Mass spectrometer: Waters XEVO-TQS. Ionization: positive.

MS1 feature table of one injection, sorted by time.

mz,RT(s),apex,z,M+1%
766.707,435,1.1e8,-,-
766.003,435,9.9e7,-,-
766.771,435,9.0e7,-,-
766.835,435,8.9e7,-,-
766.963,435,8.9e7,-,-
766.899,435,8.6e7,-,-
767.091,435,8.4e7,-,-
765.939,435,8.1e7,-,-
767.155,435,8.0e7,-,-
767.219,435,7.8e7,-,-
767.283,435,7.3e7,-,-
767.347,435,7.3e7,-,-
358.310,435,6.9e7,-,-
767.475,435,6.8e7,-,-
767.411,435,6.7e7,-,-
767.539,435,6.0e7,-,-
767.603,435,5.9e7,-,-
363.368,435,5.9e7,-,-
278.849,439,5.3e7,-,-
672.279,448,6.8e7,-,-
672.151,448,6.1e7,-,-
628.297,450,8.3e7,-,-
628.425,450,8.0e7,-,-
628.553,450,7.0e7,-,-
628.617,450,6.1e7,-,-
628.489,452,7.2e7,-,-
584.379,452,6.8e7,-,-
831.685,456,8.5e7,-,-
767.283,458,6.6e7,-,-
830.789,460,1.3e8,-,-
831.109,460,1.3e8,-,-
830.917,460,1.3e8,-,-
831.045,460,1.2e8,-,-
829.957,460,1.2e8,-,-
831.493,460,1.1e8,-,-
831.557,460,1.1e8,-,-
831.941,460,8.1e7,-,-
831.813,460,7.3e7,-,-
830.725,462,1.3e8,-,-
830.021,462,1.3e8,-,-
831.301,462,1.3e8,-,-
831.173,462,1.3e8,-,-
831.365,462,1.3e8,-,-
830.981,462,1.3e8,-,-
831.429,462,1.3e8,-,-
830.853,462,1.3e8,-,-
831.237,462,1.2e8,-,-
809.407,462,1.2e8,-,-
809.535,462,1.1e8,-,-
831.621,462,1.0e8,-,-
831.749,462,8.2e7,-,-
831.877,462,7.5e7,-,-
829.893,462,7.3e7,-,-
832.710,464,6.2e7,-,-
717.541,468,1.3e8,-,-
575.416,468,1.3e8,-,-
575.480,468,1.3e8,-,-
761.778,468,1.3e8,-,-
575.352,468,1.3e8,-,-
575.288,468,1.3e8,-,-
575.608,468,1.2e8,-,-
717.733,468,1.2e8,-,-
717.669,468,1.2e8,-,-
575.544,468,1.2e8,-,-
575.224,468,1.2e8,-,-
575.160,468,1.2e8,-,-
575.096,468,1.1e8,-,-
575.672,468,1.0e8,-,-
575.032,468,9.9e7,-,-
717.797,468,9.9e7,-,-
742.636,468,9.6e7,-,-
717.861,468,9.1e7,-,-
762.162,468,8.9e7,-,-
575.736,468,8.3e7,-,-
575.800,468,8.0e7,-,-
575.928,468,7.7e7,-,-
742.764,468,7.7e7,-,-
717.989,468,7.5e7,-,-
574.968,468,7.5e7,-,-
718.117,468,7.4e7,-,-
718.053,468,7.3e7,-,-
575.864,468,7.1e7,-,-
718.181,468,6.9e7,-,-
717.605,470,1.3e8,-,-
742.380,470,1.2e8,-,-
742.316,470,1.2e8,-,-
742.252,470,1.2e8,-,-
742.444,470,1.1e8,-,-
742.508,470,1.1e8,-,-
742.572,470,1.1e8,-,-
742.188,470,1.0e8,-,-
742.700,470,9.6e7,-,-
717.925,470,8.8e7,-,-
742.892,470,7.4e7,-,-
742.956,470,7.2e7,-,-
743.212,470,7.1e7,-,-
742.828,470,7.1e7,-,-
715.812,470,7.1e7,-,-
575.992,470,7.0e7,-,-
743.020,470,7.0e7,-,-
743.084,470,7.0e7,-,-
742.124,472,9.4e7,-,-
742.060,472,9.0e7,-,-
741.996,472,8.0e7,-,-
762.418,472,6.8e7,-,-
803.902,474,8.0e7,-,-
805.374,476,9.2e7,-,-
805.182,476,9.0e7,-,-
805.246,476,8.9e7,-,-
762.354,476,7.8e7,-,-
805.310,478,9.1e7,-,-
805.438,478,8.5e7,-,-
762.226,478,8.1e7,-,-
805.502,478,7.3e7,-,-
811.904,482,8.4e7,-,-
812.416,482,7.2e7,-,-
812.544,482,6.4e7,-,-
792.762,484,1.2e8,-,-
792.826,484,1.1e8,-,-
793.147,484,1.1e8,-,-
793.018,484,1.1e8,-,-
792.955,484,1.1e8,-,-
788.857,484,1.1e8,-,-
792.890,484,1.1e8,-,-
793.082,484,1.0e8,-,-
793.275,484,1.0e8,-,-
793.403,484,9.3e7,-,-
791.930,484,9.3e7,-,-
796.411,486,1.2e8,-,-
796.347,486,1.2e8,-,-
796.539,486,1.2e8,-,-
796.475,486,1.1e8,-,-
796.155,486,1.1e8,-,-
796.283,486,1.1e8,-,-
787.769,486,1.1e8,-,-
811.776,486,1.1e8,-,-
796.091,486,1.1e8,-,-
796.603,486,1.1e8,-,-
811.712,486,1.1e8,-,-
796.219,486,1.1e8,-,-
796.668,486,1.1e8,-,-
787.897,486,9.9e7,-,-
789.113,486,9.7e7,-,-
788.985,486,9.7e7,-,-
811.840,486,9.4e7,-,-
812.160,486,9.4e7,-,-
789.433,486,9.3e7,-,-
832.005,486,9.0e7,-,-
811.968,486,8.9e7,-,-
812.032,486,8.7e7,-,-
812.096,486,8.7e7,-,-
812.352,486,8.6e7,-,-
789.369,486,8.6e7,-,-
812.288,486,8.4e7,-,-
812.224,486,8.4e7,-,-
796.732,486,8.4e7,-,-
789.497,486,8.2e7,-,-
812.480,486,8.1e7,-,-
789.561,486,8.0e7,-,-
762.290,486,7.8e7,-,-
627.529,486,7.8e7,-,-
796.027,486,7.7e7,-,-
730.088,488,1.3e8,-,-
730.665,488,1.3e8,-,-
779.767,490,1.2e8,-,-
738.155,492,1.3e8,-,-
738.219,492,1.3e8,-,-
738.091,492,1.3e8,-,-
755.824,492,1.3e8,-,-
788.729,497,1.3e8,-,-
788.793,497,1.2e8,-,-
768.371,497,1.1e8,-,-
787.961,497,1.1e8,-,-
768.627,497,1.1e8,-,-
788.921,497,1.0e8,-,-
787.705,497,1.0e8,-,-
789.177,497,9.8e7,-,-
789.049,497,9.6e7,-,-
768.115,497,9.6e7,-,-
789.241,497,9.6e7,-,-
787.833,497,9.1e7,-,-
789.305,497,9.0e7,-,-
789.625,497,7.5e7,-,-
627.273,497,7.2e7,-,-
627.209,497,7.0e7,-,-
836.871,499,1.3e8,-,-
836.935,499,1.2e8,-,-
836.999,499,1.2e8,-,-
768.307,499,1.2e8,-,-
768.435,499,1.2e8,-,-
768.500,499,1.1e8,-,-
768.563,499,1.1e8,-,-
790.586,499,1.1e8,-,-
768.243,499,1.1e8,-,-
768.179,499,1.1e8,-,-
837.191,499,1.0e8,-,-
837.063,499,1.0e8,-,-
837.127,499,1.0e8,-,-
837.255,499,9.2e7,-,-
837.319,499,8.5e7,-,-
837.447,499,7.8e7,-,-
837.383,499,7.8e7,-,-
805.758,503,1.2e8,-,-
793.531,513,1.3e8,-,-
793.595,513,1.3e8,-,-
791.930,513,1.3e8,-,-
793.659,513,1.3e8,-,-
793.723,513,1.1e8,-,-
831.877,513,1.1e8,-,-
793.787,513,9.6e7,-,-
793.915,513,9.6e7,-,-
791.866,513,8.4e7,-,-
794.043,513,8.4e7,-,-
793.851,513,8.4e7,-,-
793.979,513,8.3e7,-,-
794.299,513,8.2e7,-,-
794.171,513,8.1e7,-,-
794.107,513,8.1e7,-,-
794.235,513,7.8e7,-,-
794.491,513,7.4e7,-,-
794.363,513,7.3e7,-,-
746.413,515,7.0e7,-,-
145.272,515,6.8e7,-,-
144.504,515,6.5e7,-,-
623.688,521,1.3e8,-,-
772.853,521,1.3e8,-,-
763.826,521,1.3e8,-,-
623.112,521,1.3e8,-,-
772.021,521,1.3e8,-,-
623.048,521,1.3e8,-,-
773.109,521,1.3e8,-,-
772.981,521,1.3e8,-,-
773.237,521,1.3e8,-,-
772.917,521,1.3e8,-,-
773.045,521,1.3e8,-,-
773.173,521,1.3e8,-,-
773.365,521,1.3e8,-,-
773.301,521,1.3e8,-,-
773.429,521,1.3e8,-,-
623.752,521,1.3e8,-,-
773.493,521,1.2e8,-,-
623.816,521,1.2e8,-,-
623.880,521,1.2e8,-,-
622.984,521,1.2e8,-,-
771.956,521,1.1e8,-,-
773.557,521,1.1e8,-,-
623.944,521,1.1e8,-,-
773.621,521,1.1e8,-,-
624.072,521,1.1e8,-,-
624.008,521,1.1e8,-,-
624.136,521,9.5e7,-,-
790.522,523,1.3e8,-,-
790.586,523,1.3e8,-,-
790.202,523,1.3e8,-,-
766.515,523,1.3e8,-,-
790.138,523,1.3e8,-,-
766.451,523,1.3e8,-,-
790.650,523,1.3e8,-,-
790.714,523,1.3e8,-,-
790.074,523,1.2e8,-,-
790.010,523,1.2e8,-,-
766.579,523,1.2e8,-,-
766.643,523,1.2e8,-,-
790.778,523,1.1e8,-,-
789.946,523,1.1e8,-,-
790.906,523,9.8e7,-,-
790.842,523,9.6e7,-,-
766.707,523,9.6e7,-,-
766.771,523,8.4e7,-,-
812.800,527,1.3e8,-,-
812.864,527,1.3e8,-,-
804.414,529,8.9e7,-,-
804.350,529,8.9e7,-,-
804.478,529,8.9e7,-,-
804.158,529,8.2e7,-,-
804.286,529,8.1e7,-,-
804.670,529,8.0e7,-,-
804.222,529,7.9e7,-,-
804.542,531,9.0e7,-,-
804.606,531,7.9e7,-,-
704.353,531,5.8e7,-,-
820.482,533,1.2e8,-,-
820.418,533,1.1e8,-,-
820.354,533,1.1e8,-,-
820.546,533,1.1e8,-,-
820.290,533,1.1e8,-,-
820.610,533,1.0e8,-,-
820.674,533,9.5e7,-,-
820.226,533,9.1e7,-,-
820.098,533,8.4e7,-,-
733.993,535,1.3e8,-,-
762.674,537,1.3e8,-,-
762.738,537,1.3e8,-,-
762.802,537,1.2e8,-,-
762.866,537,1.1e8,-,-
762.930,537,9.5e7,-,-
757.744,541,9.2e7,-,-
757.680,541,3.5e7,-,-
763.378,543,5.4e7,-,-
144.440,543,3.3e7,-,-
735.850,545,4.6e7,-,-
780.151,554,1.3e8,-,-
780.727,554,1.3e8,-,-
780.087,554,1.3e8,-,-
780.023,554,1.3e8,-,-
781.047,554,1.2e8,-,-
781.111,554,1.2e8,-,-
781.239,554,1.1e8,-,-
779.959,554,1.0e8,-,-
734.762,556,1.3e8,-,-
790.202,556,1.3e8,-,-
790.522,556,1.3e8,-,-
790.586,556,1.3e8,-,-
780.791,556,1.3e8,-,-
780.855,556,1.3e8,-,-
734.826,556,1.2e8,-,-
734.890,556,1.2e8,-,-
790.138,556,1.2e8,-,-
734.954,556,1.2e8,-,-
780.983,556,1.2e8,-,-
735.018,556,1.1e8,-,-
735.082,556,1.1e8,-,-
790.010,556,1.1e8,-,-
735.146,556,1.1e8,-,-
735.274,556,1.1e8,-,-
735.210,556,1.1e8,-,-
735.402,556,1.1e8,-,-
735.338,556,9.9e7,-,-
762.994,556,9.5e7,-,-
735.466,556,9.4e7,-,-
735.530,556,8.4e7,-,-
735.594,556,7.7e7,-,-
735.658,556,7.3e7,-,-
792.378,558,1.3e8,-,-
770.228,558,1.3e8,-,-
740.972,558,1.3e8,-,-
792.314,558,1.3e8,-,-
792.506,558,1.3e8,-,-
770.356,558,1.3e8,-,-
765.875,558,1.3e8,-,-
741.099,558,1.3e8,-,-
765.683,558,1.3e8,-,-
741.036,558,1.3e8,-,-
792.250,558,1.3e8,-,-
704.033,558,1.3e8,-,-
766.835,558,1.3e8,-,-
765.811,558,1.3e8,-,-
741.228,558,1.3e8,-,-
741.164,558,1.3e8,-,-
703.905,558,1.3e8,-,-
740.907,558,1.3e8,-,-
790.266,558,1.3e8,-,-
703.008,558,1.3e8,-,-
765.747,558,1.3e8,-,-
790.458,558,1.3e8,-,-
704.161,558,1.3e8,-,-
788.921,558,1.3e8,-,-
790.394,558,1.3e8,-,-
703.969,558,1.3e8,-,-
792.186,558,1.3e8,-,-
767.027,558,1.3e8,-,-
767.091,558,1.3e8,-,-
792.122,558,1.3e8,-,-
766.899,558,1.3e8,-,-
792.634,558,1.3e8,-,-
790.330,558,1.3e8,-,-
739.947,558,1.3e8,-,-
770.420,558,1.3e8,-,-
767.155,558,1.3e8,-,-
704.097,558,1.3e8,-,-
741.420,558,1.3e8,-,-
766.963,558,1.3e8,-,-
792.570,558,1.3e8,-,-
741.356,558,1.3e8,-,-
741.292,558,1.3e8,-,-
788.985,558,1.3e8,-,-
704.225,558,1.2e8,-,-
704.289,558,1.2e8,-,-
767.219,558,1.2e8,-,-
704.353,558,1.2e8,-,-
792.058,558,1.2e8,-,-
792.698,558,1.2e8,-,-
789.049,558,1.2e8,-,-
767.283,558,1.2e8,-,-
704.417,558,1.2e8,-,-
790.074,558,1.2e8,-,-
770.548,558,1.1e8,-,-
704.545,558,1.1e8,-,-
767.795,558,1.1e8,-,-
741.484,558,1.1e8,-,-
789.113,558,1.1e8,-,-
792.762,558,1.1e8,-,-
791.994,558,1.0e8,-,-
767.347,558,1.0e8,-,-
789.177,558,1.0e8,-,-
767.411,558,9.9e7,-,-
789.241,558,9.7e7,-,-
789.305,558,9.4e7,-,-
789.369,558,8.9e7,-,-
767.475,558,8.7e7,-,-
